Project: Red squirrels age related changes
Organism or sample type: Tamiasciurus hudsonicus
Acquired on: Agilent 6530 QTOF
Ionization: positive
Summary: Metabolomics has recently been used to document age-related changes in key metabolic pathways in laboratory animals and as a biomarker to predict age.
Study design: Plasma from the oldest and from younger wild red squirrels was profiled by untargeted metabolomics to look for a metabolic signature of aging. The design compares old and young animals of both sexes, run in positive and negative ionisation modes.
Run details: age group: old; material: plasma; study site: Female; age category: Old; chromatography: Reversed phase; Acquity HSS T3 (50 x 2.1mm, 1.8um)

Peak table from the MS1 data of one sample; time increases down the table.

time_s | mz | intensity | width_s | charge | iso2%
1373 | 591.436 | 4.9e3 | 5 | - | -
1373 | 619.445 | 4.8e3 | 5 | - | -
1373 | 675.452 | 4.8e3 | 3 | - | -
1373 | 630.433 | 4.6e3 | 4 | - | -
1373 | 830.534 | 4.5e3 | 3 | - | -
1373 | 370.220 | 4.5e3 | 4 | - | -
1373 | 406.181 | 4.5e3 | 4 | - | -
1373 | 421.326 | 4.4e3 | 10 | - | -
1373 | 451.336 | 4.2e3 | 6 | - | -
1373 | 545.364 | 4.1e3 | 3 | - | -
1373 | 657.448 | 3.9e3 | 3 | - | -
1373 | 663.457 | 3.7e3 | 11 | - | -
1373 | 870.566 | 3.7e3 | 3 | 1 | 81
1373 | 535.377 | 3.6e3 | 5 | - | -
1373 | 846.575 | 3.3e3 | 10 | - | -
1373 | 579.422 | 3.3e3 | 5 | - | -
1373 | 826.530 | 3.2e3 | 3 | - | -
1373 | 592.433 | 3.1e3 | 4 | - | -
1373 | 621.430 | 2.8e3 | 5 | - | -
1373 | 719.506 | 2.8e3 | 3 | - | -
1373 | 666.438 | 2.7e3 | 5 | - | -
1373 | 912.559 | 2.7e3 | 4 | - | -
1373 | 900.548 | 2.6e3 | 5 | - | -
1373 | 667.446 | 2.5e3 | 8 | - | -
1373 | 718.472 | 2.5e3 | 4 | - | -
1374 | 284.295 | 1.5e4 | 3 | 1 | -
1374 | 356.292 | 1.2e4 | 3 | 1 | -
1374 | 517.375 | 1.2e4 | 7 | - | -
1374 | 649.455 | 1.2e4 | 8 | 1 | 54
1374 | 605.431 | 1.1e4 | 4 | 1 | -
1374 | 473.346 | 1.0e4 | 8 | - | -
1374 | 331.263 | 8.9e3 | 3 | - | -
1374 | 369.213 | 6.9e3 | 3 | - | -
1374 | 429.323 | 6.9e3 | 8 | - | -
1374 | 712.453 | 6.8e3 | 3 | 1 | 55
1374 | 635.466 | 6.8e3 | 2 | - | -
1374 | 361.186 | 6.3e3 | 4 | - | -
1374 | 408.311 | 6.1e3 | 2 | - | -
1374 | 375.233 | 6.0e3 | 3 | - | -
1374 | 493.346 | 5.8e3 | 5 | - | -
1374 | 842.554 | 5.6e3 | 4 | 1 | -
1374 | 388.207 | 5.4e3 | 4 | - | -
1374 | 603.447 | 5.3e3 | 4 | - | -
1374 | 289.252 | 4.7e3 | 4 | - | -
1374 | 677.453 | 3.9e3 | 9 | - | -
1374 | 501.356 | 3.8e3 | 5 | - | -
1374 | 923.011 | 3.6e3 | 5 | - | -
1374 | 878.551 | 3.5e3 | 12 | - | -
1374 | 673.425 | 3.5e3 | 4 | - | -
1374 | 737.500 | 3.5e3 | 4 | - | -
1374 | 684.446 | 3.4e3 | 8 | - | -
1374 | 869.575 | 3.2e3 | 4 | - | -
1374 | 694.473 | 3.2e3 | 7 | - | -
1374 | 685.473 | 3.2e3 | 6 | - | -
1374 | 596.418 | 3.1e3 | 8 | - | -
1374 | 788.535 | 3.0e3 | 5 | - | -
1374 | 689.491 | 3.0e3 | 4 | - | -
1374 | 640.426 | 2.9e3 | 9 | - | -
1374 | 653.439 | 2.8e3 | 2 | - | -
1374 | 392.212 | 2.7e3 | 4 | - | -
1374 | 556.432 | 2.6e3 | 6 | - | -
1374 | 581.386 | 2.6e3 | 6 | - | -
1374 | 937.709 | 2.5e3 | 5 | - | -
1374 | 409.326 | 8.0e3 | 3 | - | -
1374 | 557.389 | 7.2e3 | 3 | 1 | -
1374 | 710.439 | 5.7e3 | 3 | - | -
1374 | 173.109 | 4.4e3 | 5 | - | -
1374 | 655.439 | 4.1e3 | 4 | 1 | -
1374 | 334.310 | 4.1e3 | 3 | - | -
1374 | 790.549 | 3.4e3 | 4 | - | -
1374 | 487.233 | 3.2e3 | 11 | - | -
1374 | 169.115 | 2.9e3 | 3 | - | -
1374 | 383.313 | 2.8e3 | 5 | - | -
1375 | 143.032 | 1.3e4 | 8 | - | -
1375 | 168.614 | 7.3e3 | 5 | - | -
1375 | 403.315 | 4.4e3 | 5 | - | -
1375 | 513.358 | 3.6e3 | 6 | - | -
1375 | 405.327 | 3.5e3 | 2 | - | -
1375 | 474.344 | 2.8e3 | 5 | - | -
1376 | 186.981 | 1.5e4 | 3 | - | -
1376 | 99.969 | 1.4e4 | 4 | - | -
1376 | 140.995 | 1.2e4 | 3 | - | -
1376 | 101.965 | 5.5e3 | 3 | - | -
1376 | 592.676 | 3.2e3 | 2 | - | -
1376 | 437.776 | 2.7e3 | 2 | - | -
1376 | 147.953 | 2.5e3 | 3 | - | -
1376 | 182.966 | 5.5e3 | 4 | - | -
1376 | 167.009 | 3.4e3 | 8 | - | -
1377 | 577.453 | 4.8e3 | 5 | - | -
1377 | 491.371 | 1.2e4 | 3 | 1 | 56
1377 | 863.709 | 8.9e3 | 10 | - | -
1377 | 850.530 | 7.4e3 | 4 | 1 | -
1377 | 657.425 | 7.0e3 | 3 | 1 | -
1377 | 423.314 | 6.6e3 | 4 | - | -
1377 | 643.439 | 6.6e3 | 6 | - | -
1377 | 683.443 | 6.4e3 | 8 | - | -
1377 | 563.270 | 4.7e3 | 4 | - | -
1377 | 858.752 | 4.5e3 | 14 | 1 | -
1377 | 655.444 | 3.9e3 | 5 | - | -
1377 | 840.562 | 3.9e3 | 8 | - | -
1377 | 675.440 | 3.8e3 | 4 | 1 | -
1377 | 637.442 | 3.7e3 | 9 | - | -
1377 | 951.735 | 3.3e3 | 20 | - | -
1377 | 563.409 | 2.7e3 | 6 | - | -
1377 | 823.581 | 2.6e3 | 7 | - | -
1377 | 779.542 | 2.5e3 | 3 | - | -
1378 | 435.345 | 1.4e4 | 4 | 1 | -
1378 | 617.470 | 1.3e4 | 4 | 1 | -
1378 | 549.382 | 1.3e4 | 3 | 1 | -
1378 | 518.333 | 1.2e4 | 4 | - | -
1378 | 597.436 | 1.1e4 | 4 | 1 | -
1378 | 451.245 | 9.2e3 | 3 | - | -
1378 | 853.724 | 8.8e3 | 18 | 1 | 43
1378 | 931.703 | 8.6e3 | 17 | 1 | 34
1378 | 339.283 | 8.5e3 | 4 | - | -
1378 | 447.343 | 7.8e3 | 3 | - | -
1378 | 479.369 | 7.8e3 | 4 | 1 | 44
1378 | 379.202 | 7.4e3 | 4 | - | -
1378 | 601.498 | 7.3e3 | 4 | - | -
1378 | 363.247 | 7.1e3 | 4 | - | -
1378 | 459.344 | 6.7e3 | 9 | - | -
1378 | 852.540 | 6.6e3 | 5 | - | -
1378 | 337.263 | 6.5e3 | 4 | - | -
1378 | 265.253 | 6.5e3 | 3 | - | -
1378 | 267.267 | 6.4e3 | 3 | - | -
1378 | 860.559 | 6.1e3 | 3 | 1 | 72
1378 | 432.196 | 6.0e3 | 5 | - | -
1378 | 826.527 | 5.9e3 | 4 | 1 | -
1378 | 864.696 | 5.7e3 | 9 | - | -
1378 | 895.703 | 5.4e3 | 6 | 1 | -
1378 | 868.566 | 5.3e3 | 6 | 1 | -
1378 | 421.328 | 5.2e3 | 4 | - | -
1378 | 857.754 | 5.0e3 | 26 | - | -
1378 | 521.370 | 5.0e3 | 9 | - | -
1378 | 804.542 | 4.9e3 | 6 | 1 | -
1378 | 522.366 | 4.7e3 | 4 | - | -
1378 | 668.446 | 4.7e3 | 5 | - | -
1378 | 687.501 | 4.6e3 | 3 | - | -
1378 | 591.454 | 4.4e3 | 3 | - | -
1378 | 448.352 | 4.3e3 | 14 | - | -
1378 | 593.432 | 4.2e3 | 9 | - | -
1378 | 969.792 | 4.1e3 | 4 | 1 | -
1378 | 894.554 | 4.1e3 | 5 | - | -
1378 | 645.451 | 4.0e3 | 12 | - | -
1378 | 587.444 | 4.0e3 | 3 | - | -
1378 | 782.558 | 3.9e3 | 6 | - | -
1378 | 590.442 | 3.9e3 | 6 | - | -
1378 | 924.694 | 3.8e3 | 3 | - | -
1378 | 735.524 | 3.8e3 | 4 | - | -
1378 | 661.481 | 3.7e3 | 3 | - | -
1378 | 623.420 | 3.7e3 | 4 | 1 | -
1378 | 682.436 | 3.6e3 | 4 | - | -
1378 | 786.580 | 3.6e3 | 7 | - | -
1378 | 608.454 | 3.5e3 | 4 | - | -
1378 | 692.471 | 3.2e3 | 6 | - | -
1378 | 872.732 | 3.1e3 | 6 | - | -
1378 | 569.398 | 3.1e3 | 4 | - | -
1378 | 846.576 | 3.0e3 | 3 | - | -
1378 | 953.748 | 3.0e3 | 23 | 1 | -
1378 | 509.360 | 3.0e3 | 8 | - | -
1378 | 892.554 | 2.9e3 | 10 | - | -
1378 | 910.553 | 2.9e3 | 5 | - | -
1378 | 399.255 | 2.8e3 | 4 | - | -
1378 | 441.327 | 2.8e3 | 2 | - | -
1378 | 592.458 | 2.8e3 | 10 | - | -
1378 | 545.382 | 2.8e3 | 3 | - | -
1378 | 701.508 | 2.7e3 | 4 | - | -
1378 | 531.372 | 2.7e3 | 7 | - | -
1378 | 899.523 | 2.6e3 | 4 | - | -
1378 | 898.572 | 2.5e3 | 3 | - | -
1378 | 774.536 | 2.5e3 | 4 | - | -
1378 | 904.560 | 2.5e3 | 3 | - | -
1378 | 822.569 | 2.5e3 | 4 | - | -
1378 | 487.339 | 2.5e3 | 3 | - | -
1378 | 888.571 | 2.5e3 | 5 | - | -
1378 | 343.184 | 2.5e3 | 5 | - | -
1378 | 614.442 | 1.5e4 | 4 | - | -
1378 | 467.206 | 1.5e4 | 4 | 1 | -
1378 | 828.539 | 1.3e4 | 4 | 1 | -
1378 | 619.612 | 1.2e4 | 2 | - | -
1378 | 367.217 | 1.1e4 | 4 | - | -
1378 | 605.447 | 1.1e4 | 3 | 1 | -
1378 | 383.310 | 1.0e4 | 3 | - | -
1378 | 471.360 | 1.0e4 | 3 | - | -
1378 | 854.552 | 8.6e3 | 4 | 1 | -
1378 | 410.213 | 8.4e3 | 3 | - | -
1378 | 405.236 | 7.8e3 | 4 | - | -
1378 | 806.555 | 7.5e3 | 3 | 1 | -
1378 | 559.416 | 7.5e3 | 2 | - | -
1378 | 589.449 | 7.3e3 | 3 | - | -
1378 | 497.356 | 7.3e3 | 7 | 1 | -
1378 | 542.329 | 7.2e3 | 4 | - | -
1378 | 515.386 | 7.1e3 | 3 | - | -
1378 | 808.570 | 6.9e3 | 4 | - | -
1378 | 551.371 | 6.8e3 | 3 | - | -
1378 | 883.541 | 6.4e3 | 8 | 1 | -
1378 | 870.574 | 6.2e3 | 3 | - | -
1378 | 719.566 | 5.6e3 | 2 | - | -
1378 | 619.455 | 5.4e3 | 4 | - | -
1378 | 646.461 | 5.2e3 | 3 | - | -
